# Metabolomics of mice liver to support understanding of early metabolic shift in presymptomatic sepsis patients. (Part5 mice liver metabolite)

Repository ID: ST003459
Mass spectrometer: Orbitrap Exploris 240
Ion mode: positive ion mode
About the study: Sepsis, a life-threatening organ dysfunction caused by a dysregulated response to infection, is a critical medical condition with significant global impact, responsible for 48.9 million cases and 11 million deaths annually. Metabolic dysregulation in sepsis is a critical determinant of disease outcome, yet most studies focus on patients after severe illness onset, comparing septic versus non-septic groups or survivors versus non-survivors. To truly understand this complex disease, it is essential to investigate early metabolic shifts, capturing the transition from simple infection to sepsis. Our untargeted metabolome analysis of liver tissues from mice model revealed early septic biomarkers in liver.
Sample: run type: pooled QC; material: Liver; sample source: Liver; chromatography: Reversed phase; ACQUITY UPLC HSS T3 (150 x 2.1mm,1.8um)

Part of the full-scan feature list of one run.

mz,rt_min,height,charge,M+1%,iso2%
390.248,6.35,3.2e5,-,-,-
372.214,6.35,3.2e5,-,-,-
183.102,6.35,2.8e5,-,-,-
360.202,6.35,2.7e5,-,-,-
670.371,6.35,2.0e5,-,-,-
318.191,6.35,1.8e5,-,-,-
199.144,6.35,1.6e5,-,-,-
441.264,6.36,1.0e6,2,50,-
467.734,6.36,8.8e5,2,29,-
452.255,6.36,7.6e5,2,48,-
573.814,6.36,7.2e5,2,56,-
678.339,6.36,7.2e5,2,72,-
659.384,6.36,6.8e5,2,74,-
696.373,6.36,6.3e5,3,149,-
464.197,6.36,5.3e5,-,-,-
292.129,6.36,5.3e5,-,-,-
726.894,6.36,4.5e5,2,82,-
364.701,6.36,3.2e5,-,-,-
439.924,6.36,3.1e5,-,-,-
731.394,6.36,3.0e5,-,-,-
321.192,6.36,2.8e5,-,-,-
187.108,6.36,2.5e5,-,-,-
172.133,6.36,2.4e5,-,-,-
830.429,6.36,2.4e5,-,-,-
418.265,6.36,2.3e5,-,-,-
490.284,6.36,2.3e5,-,-,-
452.562,6.36,2.1e5,3,122,-
569.805,6.36,2.1e5,-,-,-
502.073,6.36,2.0e5,-,-,-
549.047,6.36,1.5e5,-,-,-
401.239,6.36,1.2e5,-,-,-
627.340,6.37,1.4e6,2,119,-
584.340,6.37,1.3e6,1,27,-
327.201,6.37,1.2e6,-,-,-
691.353,6.37,1.1e6,1,39,-
436.237,6.37,1.1e6,2,48,-
537.327,6.37,8.6e5,2,57,-
836.117,6.37,5.9e5,3,109,-
346.180,6.37,3.3e5,-,-,-
472.806,6.37,3.0e5,-,-,-
